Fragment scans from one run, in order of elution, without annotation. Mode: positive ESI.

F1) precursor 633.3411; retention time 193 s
strong (>30%): 630.331 633.340
medium (5-30%): 89.059 133.085 177.112 343.167 344.175 622.350 622.849 623.355 630.836 631.339
weak (<5%): 178.113 199.096 239.149 271.145 277.094 305.158 329.153 331.179 343.133 349.179 350.188 371.219 375.200 393.203 419.217 437.231 438.241 481.262 525.296 608.318 608.815 611.338 631.239 631.819

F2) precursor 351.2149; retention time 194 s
strong (>30%): 351.212
medium (5-30%): 235.094 317.221 333.203 349.173 349.207
weak (<5%): 80.050 85.099 86.096 125.059 125.102 137.061 137.099 138.086 150.065 151.110 160.998 174.098 180.103 180.121 195.068 219.099 231.191 239.095 243.125 260.154 267.046 277.149 280.131 295.075 297.115 297.225 306.140 315.185 319.165 321.961

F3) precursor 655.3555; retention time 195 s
strong (>30%): 655.353
medium (5-30%): 89.058 133.084 337.107 338.108 644.365 644.863 652.344 652.850 653.359
weak (<5%): 81.033 87.042 134.090 175.093 177.112 178.119 181.047 195.120 217.103 233.071 305.155 331.179 339.117 349.183 367.157 371.205 393.212 409.179 415.258 437.234 481.270 503.285 525.285 645.373 653.242 653.855

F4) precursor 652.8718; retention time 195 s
strong (>30%): 133.086 337.104 644.362 644.860
medium (5-30%): 87.043 89.059 111.045 134.090 155.069 166.061 175.098 177.112 180.103 195.121 199.100 207.059 221.137 277.099 283.179 327.199 331.177 338.106 339.104 349.180 371.230 393.210 409.175 419.224 437.239 481.261 569.336 630.337 641.889 642.383 645.364 650.391

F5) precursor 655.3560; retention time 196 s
strong (>30%): 655.354
medium (5-30%): 89.058 133.086 177.112 393.209 437.240 644.364 644.870 652.341 652.857 653.370
weak (<5%): 87.042 131.068 137.059 181.043 195.125 207.052 229.152 243.129 277.093 295.107 305.152 327.197 337.106 338.108 339.109 371.215 375.205 393.715 456.154 481.260 525.289 645.364 645.865 653.262 653.850

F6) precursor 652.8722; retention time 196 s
strong (>30%): 89.057 133.085 337.105 644.361 644.857
medium (5-30%): 87.042 111.041 155.073 177.112 179.071 180.099 217.099 221.132 243.119 277.093 287.151 301.154 303.173 305.156 338.102 341.145 344.173 393.212 394.213 437.238 481.263 525.288 609.306 633.366 634.390 641.890 642.364 642.884 645.362 651.312 651.359

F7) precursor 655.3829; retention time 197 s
strong (>30%): 89.058 133.085 177.111 644.360 652.342 652.855
medium (5-30%): 87.042 95.045 155.069 195.123 199.096 221.136 225.110 239.149 265.165 283.175 287.146 316.177 327.200 331.171 337.104 338.107 341.150 371.225 393.219 429.147 448.263 464.257 503.305 525.296 558.319 644.860 645.359 653.271 653.379 653.865

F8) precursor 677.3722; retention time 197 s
strong (>30%): 677.365
medium (5-30%): 89.058 133.084 177.114 365.140 393.208 666.379 666.875 667.379 674.360 674.864 675.384
weak (<5%): 87.041 90.064 137.060 163.081 233.074 251.132 268.129 277.097 287.148 305.153 321.128 337.110 349.182 351.215 366.143 375.204 481.260 496.243 525.290 547.329 644.363 659.337 673.382 674.759

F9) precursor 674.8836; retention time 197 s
strong (>30%): 89.058 133.086 177.111 666.374 666.880 674.874
medium (5-30%): 87.043 90.061 129.047 207.056 217.104 233.065 261.128 283.177 287.141 305.159 331.173 335.184 351.208 365.138 393.211 437.232 459.293 481.261 503.302 525.292 652.360 655.373 655.885 663.892 664.399 664.900 666.303 667.371 667.880 672.418

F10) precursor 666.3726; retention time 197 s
strong (>30%): 89.058 133.085 177.112 351.222 666.376
medium (5-30%): 87.043 167.066 173.078 180.101 181.050 195.098 221.136 239.146 261.134 265.143 283.172 287.148 305.154 335.174 349.168 351.176 375.216 393.210 426.241 437.232 481.259 492.150 525.287 622.341 633.375 655.394 655.881 656.382 663.342 663.888 664.397

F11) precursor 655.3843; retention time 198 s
strong (>30%): 89.058 133.085 177.114 655.378
medium (5-30%): 87.041 111.043 131.069 133.064 137.054 155.071 181.085 199.106 205.050 221.138 239.149 261.146 272.152 287.151 294.170 311.150 327.199 331.178 337.100 338.109 371.224 404.239 415.250 419.230 459.282 463.248 636.238 644.361 652.341 652.843 652.881 653.397

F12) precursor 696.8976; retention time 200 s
strong (>30%): 89.057 133.084 177.112 481.264 688.392 688.890
medium (5-30%): 81.032 87.042 137.056 178.115 221.137 283.175 296.116 321.180 323.149 349.178 384.186 393.210 437.237 463.236 464.268 482.270 525.282 526.287 569.318 609.324 677.911 679.313 685.918 689.391 689.897 694.270 694.416 694.921 695.364

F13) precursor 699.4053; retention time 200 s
strong (>30%): 89.058 133.085 177.109 696.374 696.900
medium (5-30%): 87.043 90.061 131.067 137.058 175.090 181.044 195.123 221.140 231.079 243.125 287.157 305.155 327.225 331.168 360.211 371.221 382.725 389.203 419.235 437.235 460.280 492.294 514.792 641.202 688.388 688.870 689.392 689.903 697.398 697.868 697.905

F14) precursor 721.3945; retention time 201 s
strong (>30%): 721.390
medium (5-30%): 89.058 133.084 177.112 181.048 710.407 710.903 711.404 718.374 718.902 719.408 719.892
weak (<5%): 137.056 217.099 221.136 251.091 299.173 301.143 305.155 313.140 321.123 331.152 343.104 349.177 423.239 437.232 472.206 473.206 481.258 482.261 525.271 591.300 709.462 711.897 713.461 717.802

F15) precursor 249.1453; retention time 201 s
strong (>30%): 249.146
medium (5-30%): 113.058 117.067 123.081 131.088 137.094 139.074 149.010 151.086 160.028 173.010 176.005 179.107 183.054 185.126 215.022 215.059 241.076 241.137 244.045 247.119
weak (<5%): 119.076 147.103 148.024 156.073 239.099

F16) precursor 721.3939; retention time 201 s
strong (>30%): 721.394
medium (5-30%): 89.059 133.085 177.111 181.052 473.215 710.398 710.914 711.401 718.385 718.904 719.404
weak (<5%): 120.077 144.075 175.096 182.057 185.095 239.148 261.137 283.174 287.162 325.100 325.179 343.099 349.179 393.215 414.205 437.229 464.257 472.195 481.259 507.273 525.282 627.351 718.326 719.871

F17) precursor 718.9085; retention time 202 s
strong (>30%): 89.058 133.084 181.050 343.101 710.391 710.910 718.904
medium (5-30%): 137.062 155.064 177.110 219.127 233.076 259.085 287.145 349.180 351.215 353.154 371.230 393.211 419.244 437.233 453.316 473.220 481.249 525.295 561.251 653.342 699.402 707.918 708.422 710.850 711.407 711.900 716.259 716.429 717.343

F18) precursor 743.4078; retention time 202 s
strong (>30%): 740.400 740.919 743.407
medium (5-30%): 89.060 133.085 177.113 393.219 732.417 732.919 733.409 741.420
weak (<5%): 81.033 87.045 134.084 189.043 233.068 277.091 287.153 305.154 315.192 331.171 349.181 350.186 427.123 428.154 437.228 453.199 481.265 549.121 551.294 569.311 607.657 688.378 722.569 741.482 741.852

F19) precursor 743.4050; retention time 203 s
strong (>30%): 743.407
medium (5-30%): 89.058 133.084 177.114 375.199 481.263 525.291 732.419 732.912 733.416 740.396 740.921 741.409
weak (<5%): 87.044 99.028 131.069 167.119 180.100 182.072 209.122 221.141 247.178 251.093 305.158 327.200 328.245 346.254 375.106 409.167 412.978 447.182 527.299 539.193 569.301 612.022 678.194

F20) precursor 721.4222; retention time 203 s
strong (>30%): 89.058 133.084 177.113 718.382
medium (5-30%): 109.064 113.066 119.047 151.074 166.095 181.048 189.105 199.060 221.114 221.138 223.130 239.150 265.109 287.149 331.172 371.222 389.189 407.209 415.262 434.159 474.224 475.235 499.273 599.306 600.321 652.322 710.392 712.991 718.876 718.903 719.359 719.392

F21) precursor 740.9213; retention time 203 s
strong (>30%): 89.059 133.083 740.919
medium (5-30%): 95.047 116.072 131.068 137.061 144.077 177.114 261.128 287.155 305.156 337.113 349.186 391.135 393.142 397.225 406.204 437.246 525.284 529.354 543.180 570.313 606.651 721.442 729.939 730.443 730.939 732.402 732.436 732.916 733.406 738.445 739.235 739.329 739.382

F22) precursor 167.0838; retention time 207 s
strong (>30%): 167.085
medium (5-30%): 84.960 152.060 163.030 165.068
weak (<5%): 97.989 105.050 106.033 107.090 124.086 125.056 126.994 137.899 143.002 149.098 150.046 151.091 153.067 162.005 163.054 164.060

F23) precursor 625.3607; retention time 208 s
strong (>30%): 344.174 468.251 593.334 594.334 625.361
medium (5-30%): 151.038 174.096 179.093 180.097 182.077 196.098 211.124 225.134 231.112 260.134 284.148 285.162 299.142 301.152 329.149 331.117 343.166 345.173 373.172 377.171 466.234 467.238 469.251 502.250 520.677 591.316 595.332 622.036 622.289 623.029 623.335

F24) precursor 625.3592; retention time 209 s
strong (>30%): 301.153 344.171 468.250 469.254 593.334 622.027 625.361
medium (5-30%): 89.059 133.051 133.085 177.108 180.103 198.114 212.127 221.135 231.112 253.134 281.156 283.141 287.155 289.151 303.161 313.071 329.150 337.110 343.155 345.175 365.140 468.193 502.254 591.309 594.278 594.330 595.349 623.346 623.383

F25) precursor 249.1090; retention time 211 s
strong (>30%): 249.110
weak (<5%): 97.062 106.961 111.077 141.071 147.077 152.148 157.105 159.079 163.112 171.081 171.100 173.044 192.098 193.009 193.051 193.120 203.141 215.034 216.096 217.067 218.067 229.024 233.058 233.165 234.215 245.122 246.057 246.936 247.217 247.243

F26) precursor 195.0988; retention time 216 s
strong (>30%): 195.100
medium (5-30%): 81.068 89.063 107.087 109.068 109.099 113.094 123.115 134.103 146.999 152.061 164.071 181.018 181.048 183.085 191.014 192.093
weak (<5%): 100.967 133.096 172.955

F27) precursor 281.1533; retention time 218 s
strong (>30%): 211.075 281.154
medium (5-30%): 165.069 183.081 197.059 199.075 207.080 212.078 213.089 225.092
weak (<5%): 105.072 153.067 165.048 165.815 166.071 178.081 179.080 181.065 184.083 185.101 193.063 194.070 195.100 197.097 198.064 210.068 221.158 226.096 234.104 235.100 235.142 239.105 259.068 263.157 265.140 279.162

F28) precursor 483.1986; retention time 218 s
strong (>30%): 483.199
medium (5-30%): 133.085 143.084 205.124 337.114 378.179 462.269 463.263 480.260 481.186 481.239 481.273 481.315
weak (<5%): 84.042 102.068 123.082 159.066 169.086 198.109 209.115 223.056 246.149 271.139 280.121 291.125 337.677 359.158 365.176 398.178 419.285 428.285 444.118 467.031 471.653 480.183 480.336

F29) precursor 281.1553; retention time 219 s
strong (>30%): 211.074 281.154
medium (5-30%): 165.067 181.067 193.073 197.061 198.064 199.072 212.077 213.088 225.088 239.106 263.162
weak (<5%): 102.091 107.048 127.085 127.107 151.113 153.089 163.054 168.063 178.053 181.090 183.073 191.105 192.080 195.088 196.055 210.071 214.978 215.019 236.180 243.172 248.168 249.106 265.186

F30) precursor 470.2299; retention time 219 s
strong (>30%): 345.144 346.149 470.230
medium (5-30%): 121.038 121.107 137.098 139.113 149.023 154.068 155.113 163.091 178.125 187.092 187.145 193.013 212.139 215.850 219.145 223.134 240.128 254.124 264.120 265.152 291.072 295.197 317.155 327.121 330.098 364.117 393.166 407.167 431.153 434.799 467.122 467.261 468.244

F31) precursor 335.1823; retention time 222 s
strong (>30%): 335.184
medium (5-30%): 333.095
weak (<5%): 109.095 123.114 143.086 149.055 150.062 157.064 159.120 174.067 176.066 181.129 187.160 194.125 231.054 231.133 233.078 234.084 235.165 244.142 259.071 263.206 281.105 289.246 291.195 301.183 312.135 317.302 318.180 319.151 319.195 321.101 325.931 333.063 333.173 333.204

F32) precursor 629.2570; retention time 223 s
strong (>30%): 629.258
medium (5-30%): 145.046 165.095 166.075 180.101 181.097 182.116 275.146 293.169 303.170 329.091 337.104 347.095 349.221 365.139 484.225 502.252 609.320 627.249 627.306 627.344
weak (<5%): 149.061 163.114 202.082 204.063 209.078 225.083 263.070 285.117 303.052 308.099 322.243 360.120 466.240 626.234 626.295

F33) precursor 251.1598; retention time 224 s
strong (>30%): 251.162
medium (5-30%): 120.078 121.098 135.084 138.086 144.093 149.055 162.121 181.050 192.140 195.076 206.988 216.143 233.064 233.189
weak (<5%): 99.080 105.031 111.078 116.056 127.076 133.064 137.008 149.024 150.066 153.054 159.021 167.105 191.080 205.116 233.116 233.149 235.128 235.156

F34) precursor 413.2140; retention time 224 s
strong (>30%): 413.215
medium (5-30%): 105.045 107.084 123.042 124.105 142.075 173.132 179.148 185.142 193.084 195.106 197.078 197.133 206.148 211.169 213.075 217.122 227.144 229.128 233.155 243.117 255.090 267.205 280.151 291.098 338.240 353.156 375.256 377.233 383.123 393.230 396.278 403.127 411.179 411.218 411.267

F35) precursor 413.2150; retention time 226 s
strong (>30%): 413.214
medium (5-30%): 84.080 99.080 109.098 125.095 133.104 137.062 148.075 162.098 177.091 177.167 189.132 203.105 247.157 266.137 295.192 310.195 411.193 411.231 411.301
weak (<5%): 81.071 106.038 113.059 129.061 165.086 181.119 207.134 214.155 239.119 281.042 319.148 353.239 353.695 379.212 393.656 397.323

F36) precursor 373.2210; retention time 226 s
strong (>30%): 373.220
medium (5-30%): 83.059 105.069 109.099 119.014 141.083 149.057 150.053 157.069 163.069 171.104 175.105 189.112 191.132 214.176 216.183 221.149 223.138 230.167 245.136 267.057 275.008 281.064 299.110 301.230 310.234 332.139 339.225 342.126 347.158 354.225 355.178 355.233 355.254 357.222 371.165

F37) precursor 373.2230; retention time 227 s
strong (>30%): 373.218
medium (5-30%): 95.060 107.083 125.064 125.101 126.094 139.080 149.058 180.095 189.056 189.113 195.137 212.004 220.105 236.141 239.173 287.688 300.145 353.247 354.267 355.261 371.203 371.259
weak (<5%): 85.063 111.151 113.100 128.017 132.098 135.117 154.093 181.127 257.188 308.038 318.675 319.238 371.156

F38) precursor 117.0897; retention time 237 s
strong (>30%): 94.947 114.526

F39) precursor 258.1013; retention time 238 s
strong (>30%): 179.000 197.011 215.022 258.101
medium (5-30%): 105.033 117.089 142.117 160.990 163.072 164.079 191.059 197.082 206.088 209.068 240.130
weak (<5%): 106.032 106.104 116.997 133.103 137.062 145.068 148.043 149.011 157.048 171.909 177.067 178.822 180.002 210.066 216.021 233.039 236.083 240.233 253.036

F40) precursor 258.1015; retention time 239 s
strong (>30%): 163.076 164.081 197.013 215.022 258.104
medium (5-30%): 77.038 102.036 105.014 105.032 112.996 117.091 118.096 121.060 121.105 137.058 142.121 143.064 147.037 149.056 165.083 166.057 169.057 176.022 179.002 187.111 189.024 191.064 197.080 206.093 211.092 226.116 228.131 240.133 241.139 249.161 251.063

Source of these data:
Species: Homo sapiens
Instrument: maXis
Preparation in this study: Fecal extraction by standard SOP; Dionex UHPLC with Kinetex C18 column (50x2.1 mm), water/acetonitrile with 0.1% formic acid gradient, 13 min; Bruker maXis Impact HD qTOF, m/z 80-2000, data-dependent MS/MS.
Study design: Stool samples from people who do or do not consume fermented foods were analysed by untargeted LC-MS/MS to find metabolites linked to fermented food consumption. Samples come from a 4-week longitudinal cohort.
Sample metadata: material: feces
Project: Danone fermentation study
Repository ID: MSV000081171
